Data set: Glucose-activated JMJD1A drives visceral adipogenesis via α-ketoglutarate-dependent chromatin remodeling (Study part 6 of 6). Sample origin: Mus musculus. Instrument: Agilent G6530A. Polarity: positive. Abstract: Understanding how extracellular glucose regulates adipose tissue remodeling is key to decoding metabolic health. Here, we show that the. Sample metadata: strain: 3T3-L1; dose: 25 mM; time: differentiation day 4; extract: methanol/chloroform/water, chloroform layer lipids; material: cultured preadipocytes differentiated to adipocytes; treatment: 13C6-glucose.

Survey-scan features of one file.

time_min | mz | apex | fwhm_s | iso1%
3.30 | 393.335 | 2.2e2 | 4 | -
3.31 | 185.115 | 3.4e2 | 23 | -
3.31 | 253.184 | 2.8e2 | 9 | -
3.31 | 111.088 | 2.6e2 | 20 | -
3.32 | 113.133 | 2.5e2 | 8 | -
3.32 | 101.063 | 2.2e2 | 7 | -
3.34 | 392.282 | 3.8e2 | 5 | -
3.35 | 269.211 | 3.8e2 | 5 | -
3.35 | 183.089 | 2.8e2 | 7 | -
3.36 | 269.215 | 4.3e2 | 7 | -
3.37 | 237.180 | 3.8e2 | 42 | -
3.37 | 924.011 | 3.6e2 | 16 | -
3.38 | 392.287 | 3.4e2 | 34 | -
3.39 | 205.073 | 2.2e2 | 4 | -
3.42 | 173.152 | 4.1e2 | 5 | -
3.42 | 115.113 | 3.0e2 | 5 | -
3.42 | 167.107 | 2.6e2 | 21 | -
3.42 | 155.108 | 2.5e2 | 35 | -
3.44 | 127.081 | 2.6e2 | 10 | -
3.45 | 113.131 | 3.6e2 | 5 | -
3.45 | 406.217 | 2.4e2 | 9 | -
3.45 | 104.071 | 2.4e2 | 7 | -
3.46 | 172.147 | 5.5e2 | 46 | -
3.46 | 207.160 | 4.7e2 | 35 | -
3.46 | 223.065 | 3.8e2 | 17 | -
3.46 | 335.023 | 2.1e2 | 6 | -
3.47 | 102.128 | 4.0e2 | 9 | -
3.47 | 183.091 | 3.2e2 | 17 | -
3.48 | 311.312 | 4.4e2 | 35 | -
3.48 | 327.008 | 3.4e2 | 19 | -
3.48 | 205.066 | 2.8e2 | 5 | -
3.51 | 219.175 | 4.4e2 | 7 | -
3.52 | 121.958 | 3.2e2 | 8 | -
3.52 | 280.165 | 3.1e2 | 17 | -
3.52 | 283.264 | 2.2e2 | 25 | -
3.53 | 387.277 | 3.9e2 | 7 | -
3.53 | 255.232 | 3.3e2 | 15 | -
3.53 | 153.093 | 2.2e2 | 18 | -
3.53 | 111.118 | 2.2e2 | 5 | -
3.55 | 168.123 | 2.4e2 | 4 | -
3.56 | 209.151 | 2.2e2 | 9 | -
3.56 | 127.109 | 2.1e2 | 7 | -
3.58 | 407.301 | 2.9e2 | 5 | -
3.58 | 420.233 | 2.2e2 | 12 | -
3.60 | 329.003 | 4.8e2 | 22 | -
3.62 | 225.132 | 5.3e2 | 19 | -
3.62 | 185.119 | 2.4e2 | 13 | -
3.63 | 133.090 | 2.3e2 | 6 | -
3.64 | 392.284 | 2.6e2 | 8 | -
3.64 | 205.065 | 2.5e2 | 7 | -
3.64 | 163.134 | 2.4e2 | 12 | -
3.65 | 269.214 | 4.7e2 | 16 | -
3.65 | 139.118 | 2.7e2 | 9 | -
3.65 | 109.103 | 2.5e2 | 10 | -
3.65 | 107.070 | 2.4e2 | 25 | -
3.68 | 296.242 | 3.4e2 | 21 | -
3.68 | 854.060 | 2.7e2 | 36 | -
3.69 | 149.064 | 2.2e2 | 4 | -
3.70 | 401.289 | 3.7e2 | 48 | -
3.70 | 205.142 | 3.0e2 | 16 | -
3.70 | 130.051 | 2.3e2 | 11 | -
3.70 | 272.259 | 2.2e2 | 8 | -
3.73 | 283.262 | 2.8e2 | 6 | -
3.74 | 187.130 | 4.7e2 | 15 | -
3.75 | 109.100 | 3.3e2 | 15 | -
3.76 | 185.115 | 3.0e2 | 20 | -
3.76 | 205.068 | 2.6e2 | 15 | -
3.76 | 147.072 | 2.2e2 | 11 | -
3.77 | 227.200 | 4.7e2 | 31 | -
3.77 | 280.160 | 3.6e2 | 20 | -
3.78 | 365.358 | 4.1e2 | 29 | -
3.78 | 107.070 | 2.8e2 | 7 | -
3.79 | 127.110 | 2.4e2 | 15 | -
3.79 | 261.149 | 2.2e2 | 13 | -
3.83 | 225.133 | 3.3e2 | 4 | -
3.85 | 241.217 | 2.4e2 | 11 | -
3.86 | 109.075 | 2.7e2 | 9 | -
3.86 | 726.356 | 2.2e2 | 3 | -
3.87 | 607.263 | 6.5e2 | 9 | -
3.87 | 219.179 | 2.5e2 | 8 | -
3.89 | 608.267 | 4.6e2 | 8 | -
3.90 | 249.206 | 3.3e2 | 4 | -
3.91 | 149.059 | 5.8e2 | 16 | -
3.91 | 219.175 | 2.6e2 | 9 | -
3.91 | 367.372 | 2.2e2 | 11 | -
3.93 | 112.076 | 3.1e2 | 7 | -
3.93 | 196.127 | 2.4e2 | 19 | -
3.93 | 297.243 | 2.4e2 | 33 | -
3.94 | 172.144 | 6.3e2 | 8 | -
3.94 | 392.288 | 4.1e2 | 42 | -
3.94 | 249.171 | 2.3e2 | 13 | -
3.95 | 207.162 | 4.0e2 | 5 | -
3.95 | 185.118 | 2.8e2 | 11 | -
3.96 | 199.130 | 3.2e2 | 7 | -
3.96 | 133.086 | 3.1e2 | 28 | -
3.97 | 111.091 | 3.2e2 | 24 | -
3.97 | 168.037 | 3.0e2 | 39 | -
3.97 | 205.068 | 2.6e2 | 20 | -
3.97 | 213.182 | 2.4e2 | 13 | -
3.98 | 168.124 | 2.2e2 | 6 | -
3.98 | 205.146 | 2.2e2 | 13 | -
3.99 | 163.133 | 3.2e2 | 5 | -
3.99 | 261.149 | 2.3e2 | 8 | -
3.99 | 117.097 | 2.3e2 | 25 | -
4.00 | 155.108 | 2.4e2 | 7 | -
4.00 | 152.102 | 2.3e2 | 11 | -
4.04 | 365.359 | 4.0e2 | 34 | -
4.04 | 280.162 | 3.9e2 | 17 | -
4.04 | 129.056 | 2.8e2 | 19 | -
4.04 | 141.111 | 2.2e2 | 13 | -
4.05 | 924.011 | 3.6e2 | 72 | -
4.05 | 163.073 | 2.9e2 | 3 | -
4.05 | 121.959 | 2.6e2 | 11 | -
4.06 | 107.069 | 3.2e2 | 11 | -
4.06 | 116.107 | 2.6e2 | 5 | -
4.07 | 255.232 | 4.0e2 | 23 | -
4.07 | 406.220 | 2.6e2 | 8 | -
4.08 | 183.089 | 3.3e2 | 27 | -
4.09 | 134.078 | 2.3e2 | 16 | -
4.09 | 223.066 | 2.3e2 | 25 | -
4.09 | 107.076 | 2.2e2 | 11 | -
4.10 | 387.273 | 5.8e2 | 11 | -
4.10 | 237.182 | 4.7e2 | 50 | -
4.10 | 219.176 | 3.4e2 | 7 | -
4.10 | 272.259 | 2.6e2 | 7 | -
4.10 | 165.077 | 2.2e2 | 34 | -
4.11 | 284.295 | 6.1e2 | 143 | -
4.11 | 123.050 | 2.3e2 | 14 | -
4.12 | 119.087 | 7.0e2 | 14 | -
4.12 | 225.130 | 4.0e2 | 6 | -
4.14 | 253.187 | 2.6e2 | 3 | -
4.14 | 111.047 | 2.4e2 | 11 | -
4.15 | 149.063 | 3.0e2 | 15 | -
4.15 | 101.061 | 2.7e2 | 37 | -
4.15 | 460.270 | 2.3e2 | 5 | -
4.16 | 269.213 | 5.1e2 | 43 | 29
4.16 | 253.209 | 2.4e2 | 5 | -
4.17 | 130.086 | 2.9e2 | 33 | -
4.17 | 420.232 | 2.6e2 | 23 | -
4.19 | 111.092 | 4.2e2 | 9 | -
4.19 | 112.075 | 3.1e2 | 15 | -
4.19 | 147.069 | 2.3e2 | 33 | -
4.20 | 401.290 | 4.3e2 | 55 | -
4.20 | 296.243 | 3.2e2 | 40 | -
4.21 | 283.262 | 2.9e2 | 4 | -
4.22 | 107.071 | 2.9e2 | 3 | -
4.22 | 167.107 | 2.7e2 | 5 | -
4.23 | 127.082 | 3.4e2 | 16 | -
4.23 | 109.103 | 3.0e2 | 9 | -
4.23 | 209.198 | 2.3e2 | 5 | -
4.25 | 396.355 | 3.4e2 | 9 | -
4.25 | 313.327 | 3.1e2 | 7 | -
4.25 | 237.180 | 2.8e2 | 7 | -
4.26 | 185.115 | 3.0e2 | 5 | -
4.26 | 373.257 | 2.6e2 | 31 | -
4.27 | 111.117 | 3.5e2 | 11 | -
4.27 | 127.109 | 2.6e2 | 14 | -
4.27 | 249.202 | 2.3e2 | 13 | -
4.27 | 177.115 | 2.2e2 | 20 | -
4.28 | 280.160 | 3.9e2 | 33 | -
4.30 | 225.133 | 3.8e2 | 10 | -
4.30 | 367.375 | 2.4e2 | 12 | -
4.30 | 223.063 | 2.3e2 | 4 | -
4.31 | 155.109 | 2.7e2 | 10 | -
4.32 | 125.069 | 2.8e2 | 19 | -
4.32 | 149.058 | 2.6e2 | 12 | -
4.32 | 448.282 | 2.3e2 | 7 | -
4.33 | 107.075 | 2.8e2 | 8 | -
4.35 | 107.071 | 3.7e2 | 13 | -
4.35 | 117.094 | 2.8e2 | 8 | -
4.35 | 222.110 | 2.4e2 | 7 | -
4.35 | 209.081 | 2.2e2 | 3 | -
4.36 | 185.154 | 2.4e2 | 11 | -
4.36 | 123.114 | 2.3e2 | 4 | -
4.36 | 196.127 | 2.2e2 | 11 | -
4.37 | 366.368 | 4.1e2 | 7 | -
4.37 | 112.078 | 2.3e2 | 12 | -
4.38 | 130.086 | 3.8e2 | 9 | -
4.38 | 241.214 | 2.9e2 | 14 | -
4.38 | 188.173 | 2.2e2 | 6 | -
4.39 | 135.103 | 5.4e2 | 72 | -
4.39 | 311.166 | 2.5e2 | 15 | -
4.39 | 127.081 | 2.4e2 | 4 | -
4.39 | 101.066 | 2.4e2 | 10 | -
4.39 | 144.106 | 2.3e2 | 5 | -
4.40 | 205.068 | 2.8e2 | 13 | -
4.42 | 255.227 | 3.2e2 | 7 | -
4.43 | 392.283 | 3.2e2 | 6 | -
4.45 | 413.265 | 2.7e2 | 31 | -
4.46 | 149.062 | 3.2e2 | 15 | -
4.48 | 143.114 | 2.2e2 | 14 | -
4.49 | 172.147 | 5.8e2 | 75 | -
4.49 | 199.170 | 3.4e2 | 50 | -
4.50 | 113.132 | 4.2e2 | 13 | -
4.51 | 237.181 | 4.4e2 | 22 | -
4.51 | 111.092 | 4.1e2 | 17 | -
4.51 | 239.151 | 2.4e2 | 7 | -
4.51 | 300.251 | 2.2e2 | 9 | -
4.52 | 127.084 | 2.8e2 | 9 | -
4.52 | 183.089 | 2.5e2 | 11 | -
4.52 | 283.269 | 2.2e2 | 14 | -
4.53 | 261.149 | 2.9e2 | 25 | -
4.53 | 125.097 | 2.6e2 | 13 | -
4.53 | 249.203 | 2.5e2 | 11 | -
4.56 | 373.261 | 2.6e2 | 18 | -
4.56 | 125.987 | 2.4e2 | 17 | -
4.56 | 313.332 | 2.3e2 | 12 | -
4.57 | 109.101 | 3.2e2 | 21 | -
4.58 | 365.363 | 3.6e2 | 6 | -
4.58 | 219.182 | 3.4e2 | 9 | -
4.58 | 297.243 | 3.0e2 | 10 | -
4.59 | 414.301 | 6.4e2 | 52 | -
4.59 | 362.340 | 2.6e2 | 33 | -
4.59 | 125.070 | 2.5e2 | 7 | -
4.59 | 854.055 | 2.3e2 | 52 | -
4.59 | 209.194 | 2.3e2 | 17 | -
4.60 | 107.073 | 2.8e2 | 25 | -
4.61 | 366.372 | 5.2e2 | 153 | -
4.61 | 163.135 | 2.6e2 | 12 | -
4.61 | 148.095 | 2.6e2 | 3 | -
4.62 | 187.130 | 4.7e2 | 16 | -
4.62 | 191.179 | 4.6e2 | 11 | -
4.62 | 296.242 | 3.2e2 | 15 | -
4.63 | 205.066 | 2.4e2 | 7 | -
4.63 | 448.286 | 2.2e2 | 5 | -
4.64 | 122.097 | 2.3e2 | 10 | -
4.66 | 193.973 | 2.4e2 | 14 | -
4.67 | 149.058 | 4.0e2 | 9 | -
4.67 | 296.238 | 3.3e2 | 5 | -
4.68 | 127.084 | 4.3e2 | 22 | -
4.68 | 413.265 | 2.4e2 | 15 | -
4.69 | 253.211 | 3.7e2 | 13 | -
4.70 | 261.149 | 2.7e2 | 23 | -
4.70 | 105.068 | 2.5e2 | 11 | -
4.71 | 393.336 | 2.2e2 | 5 | -
4.72 | 167.108 | 2.5e2 | 3 | -
4.73 | 226.197 | 2.9e2 | 39 | -
4.73 | 117.095 | 2.9e2 | 9 | -
4.75 | 392.285 | 4.0e2 | 23 | -
4.75 | 296.247 | 3.5e2 | 3 | -
4.75 | 609.279 | 2.7e2 | 17 | -
4.75 | 249.204 | 2.4e2 | 16 | -
4.78 | 109.075 | 3.0e2 | 33 | -
4.79 | 241.219 | 2.6e2 | 9 | -
4.80 | 149.059 | 3.7e2 | 7 | -
4.81 | 339.345 | 5.0e2 | 109 | -
4.81 | 241.215 | 3.8e2 | 10 | -
4.81 | 388.269 | 2.2e2 | 8 | -
4.82 | 253.214 | 4.0e2 | 5 | -
4.82 | 102.129 | 2.7e2 | 8 | -
4.82 | 185.153 | 2.4e2 | 3 | -
4.82 | 153.093 | 2.4e2 | 27 | -
4.82 | 265.216 | 2.3e2 | 15 | -
4.83 | 207.162 | 4.7e2 | 22 | -
4.83 | 373.259 | 2.9e2 | 31 | -
4.83 | 117.098 | 2.3e2 | 5 | -
4.84 | 312.328 | 6.5e2 | 10 | -
4.84 | 130.086 | 4.7e2 | 27 | -
4.84 | 183.087 | 2.9e2 | 10 | -
4.84 | 115.076 | 2.6e2 | 7 | -
4.85 | 223.064 | 4.3e2 | 9 | -
4.85 | 365.359 | 3.6e2 | 25 | -
4.85 | 207.167 | 3.3e2 | 9 | -
4.85 | 122.096 | 2.6e2 | 5 | -
4.87 | 283.264 | 2.6e2 | 7 | -
4.87 | 253.184 | 2.2e2 | 5 | -
4.88 | 253.211 | 3.0e2 | 4 | -
4.88 | 393.335 | 2.6e2 | 9 | -
4.88 | 123.050 | 2.2e2 | 12 | -
4.89 | 101.063 | 3.4e2 | 17 | -
4.90 | 168.036 | 4.1e2 | 34 | -
4.90 | 155.107 | 2.4e2 | 23 | -
4.90 | 367.373 | 2.4e2 | 8 | -
4.91 | 147.079 | 4.8e2 | 4 | -
4.91 | 228.194 | 2.6e2 | 3 | -
4.92 | 296.243 | 3.4e2 | 25 | -
4.92 | 288.251 | 2.5e2 | 11 | -
4.93 | 172.150 | 5.7e2 | 5 | -
4.93 | 403.231 | 2.3e2 | 23 | -
4.94 | 244.264 | 4.9e2 | 7 | -
4.94 | 133.087 | 3.4e2 | 20 | -
4.94 | 221.116 | 2.4e2 | 6 | -
4.95 | 396.351 | 4.1e2 | 82 | -
4.95 | 365.136 | 2.5e2 | 7 | -
4.96 | 237.183 | 4.3e2 | 20 | -
4.96 | 374.197 | 3.0e2 | 7 | -
4.98 | 388.209 | 7.5e2 | 7 | 30
4.98 | 436.340 | 3.6e2 | 121 | -
4.98 | 203.117 | 2.3e2 | 5 | -
4.99 | 269.215 | 4.8e2 | 4 | -
4.99 | 116.108 | 2.2e2 | 23 | -
5.00 | 344.226 | 3.7e2 | 12 | -
5.00 | 125.069 | 2.8e2 | 15 | -
5.00 | 161.094 | 2.6e2 | 5 | -
5.00 | 115.079 | 2.3e2 | 9 | -
5.01 | 165.080 | 5.3e2 | 9 | -
5.01 | 235.167 | 3.4e2 | 11 | -
5.01 | 130.050 | 2.6e2 | 13 | -
5.01 | 188.133 | 2.1e2 | 5 | -
5.02 | 149.062 | 3.7e2 | 8 | -
5.02 | 161.097 | 3.1e2 | 7 | -
5.02 | 134.080 | 2.6e2 | 13 | -
5.04 | 225.133 | 4.1e2 | 20 | -
5.04 | 255.228 | 2.6e2 | 6 | -
5.04 | 127.083 | 2.6e2 | 9 | -
5.04 | 267.193 | 2.5e2 | 9 | -
5.05 | 112.076 | 4.4e2 | 28 | -
5.05 | 127.110 | 2.4e2 | 11 | -
5.05 | 219.176 | 2.3e2 | 17 | -
5.06 | 854.059 | 2.9e2 | 17 | -
5.06 | 183.088 | 2.6e2 | 9 | -
5.06 | 157.122 | 2.5e2 | 7 | -
5.06 | 924.016 | 2.4e2 | 13 | -
5.06 | 239.149 | 2.2e2 | 5 | -
5.08 | 392.284 | 3.3e2 | 9 | -
5.09 | 255.232 | 4.1e2 | 41 | -
5.09 | 143.117 | 2.4e2 | 7 | -
5.09 | 506.466 | 2.4e2 | 9 | -
5.10 | 187.132 | 3.6e2 | 7 | -
5.10 | 115.076 | 2.8e2 | 23 | -
5.10 | 388.268 | 2.5e2 | 7 | -
5.10 | 105.065 | 2.5e2 | 10 | -
5.11 | 269.216 | 5.0e2 | 5 | -
5.11 | 283.265 | 2.6e2 | 12 | -
5.12 | 241.217 | 3.3e2 | 3 | -
5.12 | 406.217 | 2.9e2 | 26 | -
5.12 | 392.291 | 2.8e2 | 5 | -
5.12 | 616.176 | 2.6e2 | 11 | -
5.12 | 107.072 | 2.4e2 | 11 | -
5.13 | 219.175 | 2.7e2 | 36 | -
5.13 | 304.285 | 2.2e2 | 4 | -
5.14 | 253.210 | 3.1e2 | 25 | -
5.14 | 308.293 | 2.7e2 | 12 | -
5.15 | 344.151 | 2.6e2 | 3 | -
5.16 | 207.162 | 3.5e2 | 9 | -
5.16 | 142.121 | 2.6e2 | 14 | -
5.17 | 420.233 | 3.0e2 | 48 | -
5.17 | 219.178 | 2.4e2 | 7 | -
5.17 | 300.253 | 2.3e2 | 11 | -
5.19 | 163.130 | 2.3e2 | 13 | -
5.19 | 165.074 | 2.2e2 | 6 | -
5.20 | 209.196 | 2.3e2 | 14 | -
5.21 | 311.313 | 4.0e2 | 63 | -
5.21 | 313.331 | 2.9e2 | 15 | -
5.22 | 187.128 | 4.3e2 | 23 | -
5.22 | 237.183 | 3.0e2 | 11 | -
5.22 | 226.197 | 2.9e2 | 14 | -
5.22 | 172.098 | 2.3e2 | 19 | -
5.24 | 100.112 | 6.6e2 | 17 | -
5.24 | 239.198 | 2.3e2 | 15 | -
5.24 | 360.177 | 2.2e2 | 4 | -
5.25 | 297.243 | 3.0e2 | 24 | -
5.27 | 585.268 | 5.1e2 | 6 | -
5.27 | 269.215 | 4.7e2 | 11 | -
5.27 | 586.272 | 3.4e2 | 3 | -
5.27 | 226.200 | 2.4e2 | 8 | -
5.29 | 241.214 | 3.4e2 | 25 | -
5.29 | 253.217 | 2.9e2 | 8 | -
5.30 | 200.199 | 4.1e2 | 11 | -
5.30 | 308.295 | 2.8e2 | 7 | -
5.30 | 139.119 | 2.2e2 | 14 | -
5.31 | 296.241 | 3.1e2 | 13 | -
5.31 | 468.305 | 2.4e2 | 4 | -
5.32 | 339.344 | 6.1e2 | 185 | -
5.32 | 413.265 | 2.4e2 | 27 | -
5.33 | 281.166 | 3.5e2 | 4 | -
5.33 | 223.100 | 2.5e2 | 8 | -
5.34 | 188.174 | 2.2e2 | 9 | -
5.34 | 125.067 | 2.2e2 | 8 | -
5.35 | 267.172 | 6.6e2 | 4 | -
5.35 | 141.090 | 2.5e2 | 13 | -
5.35 | 111.046 | 2.3e2 | 15 | -
5.36 | 111.090 | 5.5e2 | 69 | -
5.37 | 130.086 | 5.2e2 | 31 | -
5.37 | 255.232 | 4.6e2 | 31 | -
5.37 | 101.063 | 3.5e2 | 5 | -
5.37 | 403.232 | 2.2e2 | 9 | -
5.38 | 136.062 | 6.4e2 | 17 | -
5.38 | 259.190 | 5.5e2 | 7 | -
5.38 | 187.133 | 3.8e2 | 4 | -
5.38 | 235.168 | 2.3e2 | 5 | -
5.40 | 185.119 | 3.1e2 | 11 | -
5.40 | 163.134 | 2.8e2 | 15 | -
5.40 | 116.106 | 2.1e2 | 28 | -
5.41 | 155.112 | 3.0e2 | 17 | -
5.41 | 143.115 | 2.2e2 | 11 | -
5.42 | 104.071 | 3.0e2 | 7 | -
5.42 | 203.119 | 2.4e2 | 6 | -
5.43 | 185.115 | 4.4e2 | 10 | -
5.44 | 129.057 | 2.8e2 | 16 | -
5.45 | 196.127 | 2.5e2 | 20 | -
5.45 | 122.095 | 2.2e2 | 5 | -
5.47 | 125.070 | 2.4e2 | 12 | -
5.47 | 261.148 | 2.4e2 | 31 | -
5.48 | 296.243 | 4.3e2 | 19 | -
5.50 | 414.303 | 6.5e2 | 128 | -
5.50 | 259.153 | 3.5e2 | 5 | -
5.50 | 187.133 | 3.1e2 | 3 | -
5.50 | 185.082 | 2.6e2 | 6 | -
5.50 | 142.122 | 2.2e2 | 5 | -
